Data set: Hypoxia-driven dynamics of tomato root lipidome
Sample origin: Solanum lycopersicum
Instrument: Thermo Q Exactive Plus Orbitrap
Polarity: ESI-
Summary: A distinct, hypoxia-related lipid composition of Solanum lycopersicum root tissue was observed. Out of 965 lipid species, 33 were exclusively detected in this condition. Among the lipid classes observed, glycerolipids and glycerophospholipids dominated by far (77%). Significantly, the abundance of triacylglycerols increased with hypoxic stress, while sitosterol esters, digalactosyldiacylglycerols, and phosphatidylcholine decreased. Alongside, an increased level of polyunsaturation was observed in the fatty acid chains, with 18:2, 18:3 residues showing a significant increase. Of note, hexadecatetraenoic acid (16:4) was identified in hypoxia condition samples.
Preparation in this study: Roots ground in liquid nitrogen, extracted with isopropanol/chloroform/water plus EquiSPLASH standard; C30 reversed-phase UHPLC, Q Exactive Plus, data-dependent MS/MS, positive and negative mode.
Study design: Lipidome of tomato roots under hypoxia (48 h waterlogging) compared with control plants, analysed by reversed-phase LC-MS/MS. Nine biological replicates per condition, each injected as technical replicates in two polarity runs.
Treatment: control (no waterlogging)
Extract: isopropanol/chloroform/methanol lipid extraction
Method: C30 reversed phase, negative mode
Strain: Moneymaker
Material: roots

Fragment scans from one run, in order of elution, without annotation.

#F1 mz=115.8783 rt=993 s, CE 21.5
(99.9243 999) (115.8772 71)

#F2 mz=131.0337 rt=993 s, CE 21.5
(87.0435 165) (98.9373 65) (99.9243 435) (113.9248 999) (131.0330 46)

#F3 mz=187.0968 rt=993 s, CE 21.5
(99.9246 79) (105.1110 53) (113.9250 108) (115.9193 89) (125.0956 474) (142.8969 182) (143.8975 125) (158.8922 191) (159.8935 190) (187.0967 999)

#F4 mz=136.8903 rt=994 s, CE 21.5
(64.0202 19) (77.9845 17) (93.0330 112) (93.0442 58) (136.8904 999)

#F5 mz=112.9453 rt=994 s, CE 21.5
(59.0487 11) (68.9942 999)

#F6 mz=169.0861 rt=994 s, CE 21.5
(54.9418 67) (71.0486 125) (125.0958 999) (153.0468 66) (169.0858 348)

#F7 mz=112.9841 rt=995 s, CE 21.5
(59.0488 12) (68.9942 999) (112.9842 102)

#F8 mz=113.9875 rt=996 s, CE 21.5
(68.9942 999) (69.9976 823) (71.0948 139) (72.9775 23) (97.9299 208) (113.9877 215)

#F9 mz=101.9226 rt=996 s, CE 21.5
(62.9310 26) (99.9243 999) (101.9227 619)

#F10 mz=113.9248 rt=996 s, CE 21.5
(59.0485 16) (68.9942 464) (69.9976 421) (90.0458 10) (97.9300 88) (113.9248 999)

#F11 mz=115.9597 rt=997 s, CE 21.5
(99.9243 999)

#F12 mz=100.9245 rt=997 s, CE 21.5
(83.9293 19) (100.9245 999)

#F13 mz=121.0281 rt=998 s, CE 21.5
(70.0000 393) (77.5967 35) (103.8377 37) (115.3183 40) (121.0282 999)

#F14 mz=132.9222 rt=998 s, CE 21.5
(69.9410 52) (100.9321 78) (115.9193 999) (116.9195 38) (132.9221 191)

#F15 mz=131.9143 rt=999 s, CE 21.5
(69.9538 80) (99.9243 88) (100.9320 63) (115.9193 999)

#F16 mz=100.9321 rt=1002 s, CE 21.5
(83.9291 6) (100.9321 999)

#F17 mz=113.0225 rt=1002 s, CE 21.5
(59.0488 11) (68.9942 999)

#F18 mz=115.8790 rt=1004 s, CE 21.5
(99.9243 999) (115.8767 53)

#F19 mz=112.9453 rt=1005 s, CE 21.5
(68.9942 999)

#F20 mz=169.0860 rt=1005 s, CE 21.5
(62.9467 58) (125.0591 65) (125.0957 999) (143.8212 68) (169.0856 322)

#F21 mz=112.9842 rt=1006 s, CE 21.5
(59.0488 13) (68.9942 999) (112.9842 110)

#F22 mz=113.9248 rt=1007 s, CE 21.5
(68.9942 490) (69.9976 446) (97.9299 106) (113.9248 999)

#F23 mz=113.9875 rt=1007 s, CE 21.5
(68.9942 999) (69.9976 884) (93.8615 29) (97.9297 250) (113.9875 207)

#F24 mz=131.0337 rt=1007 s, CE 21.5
(57.9895 51) (70.9795 247) (70.9837 104) (87.0436 235) (98.9377 68) (99.9243 477) (106.9333 63) (113.9248 999) (117.0939 55) (131.0338 90)

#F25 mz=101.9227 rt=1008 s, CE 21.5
(60.9194 24) (99.9243 999) (101.9226 615)

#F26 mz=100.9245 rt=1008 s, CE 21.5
(99.9243 342) (100.9012 6) (100.9245 369) (100.9321 999) (100.9666 9)

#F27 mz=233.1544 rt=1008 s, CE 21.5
(72.0168 14) (73.8890 17) (75.0358 13) (77.9902 13) (83.0486 24) (188.9427 22) (233.1543 999)

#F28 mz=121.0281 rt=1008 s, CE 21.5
(50.7723 26) (61.1145 28) (70.8023 175) (70.8058 34) (79.2945 28) (109.5448 26) (121.0281 999)

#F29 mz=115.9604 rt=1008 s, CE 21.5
(99.9243 999) (115.9568 60)

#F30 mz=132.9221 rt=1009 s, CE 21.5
(69.9389 17) (69.9431 29) (100.9321 93) (115.9193 999) (116.9194 50) (132.9221 222)

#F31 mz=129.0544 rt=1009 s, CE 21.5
(63.0253 358) (85.0279 428) (99.9241 999) (107.8875 331) (118.0111 389)

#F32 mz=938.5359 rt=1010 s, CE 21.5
(304.2399 14) (308.1675 15) (541.2095 47) (542.2150 88) (774.3243 19) (892.5264 84) (938.5365 999)

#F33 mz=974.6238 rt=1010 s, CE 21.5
(80.0736 18) (100.9322 148) (115.9192 363) (156.9804 21) (158.9744 999) (330.2122 20) (390.6551 21)

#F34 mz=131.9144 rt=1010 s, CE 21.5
(72.0299 10) (99.9243 115) (100.9322 44) (115.9193 999)

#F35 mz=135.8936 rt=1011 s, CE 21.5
(61.6710 33) (65.6661 35) (69.5423 162) (69.5465 396) (77.2515 41) (93.0329 43) (97.2673 59) (135.8934 999)

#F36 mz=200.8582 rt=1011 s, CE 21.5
(99.9242 69) (200.8582 999)

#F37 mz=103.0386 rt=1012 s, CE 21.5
(57.0331 999) (59.0486 192) (87.0368 116) (100.9245 397) (103.0384 254)

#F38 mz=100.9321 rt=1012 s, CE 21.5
(70.9501 20) (100.9321 999)

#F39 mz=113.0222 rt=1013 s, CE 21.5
(68.9942 999) (70.0075 16)

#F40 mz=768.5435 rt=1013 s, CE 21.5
(100.9319 193) (115.9193 365) (128.0851 40) (158.9743 999) (166.1919 43) (277.2166 61) (363.1294 57) (383.7861 45) (736.3906 93)

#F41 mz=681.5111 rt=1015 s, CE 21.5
(138.0901 570) (151.9332 593) (218.9579 999) (279.2331 836) (426.1043 534) (570.5189 565)

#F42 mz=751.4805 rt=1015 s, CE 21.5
(64.0606 159) (100.9324 230) (112.9844 269) (115.9190 430) (158.9744 999) (160.8905 158) (425.7597 163) (433.8226 145)

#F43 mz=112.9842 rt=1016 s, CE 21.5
(59.0489 12) (68.9942 999) (112.9841 96)

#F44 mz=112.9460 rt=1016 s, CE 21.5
(59.0487 11) (68.9942 999)

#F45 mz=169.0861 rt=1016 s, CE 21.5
(74.0238 62) (125.0958 999) (143.8490 67) (147.9902 63) (164.9957 68) (169.0858 232)

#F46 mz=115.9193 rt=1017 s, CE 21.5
(99.9242 105) (115.9193 999)

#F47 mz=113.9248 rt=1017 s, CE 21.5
(68.9942 441) (69.9976 374) (97.9299 89) (113.9248 999)

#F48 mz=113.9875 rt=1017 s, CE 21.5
(57.0330 36) (68.9942 999) (69.9976 841) (70.9782 101) (70.9824 69) (75.9843 33) (97.9298 248) (113.9876 209)

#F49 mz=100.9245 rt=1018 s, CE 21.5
(99.9243 351) (100.9023 8) (100.9246 335) (100.9321 999) (100.9655 9) (101.0228 6)

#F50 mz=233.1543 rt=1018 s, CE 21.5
(90.9491 15) (107.0203 20) (158.9629 16) (233.1542 999)

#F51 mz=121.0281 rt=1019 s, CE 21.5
(54.6103 39) (55.5052 37) (68.2555 37) (70.7996 89) (70.8039 174) (71.4522 37) (100.7271 42) (105.3210 48) (121.0282 999)
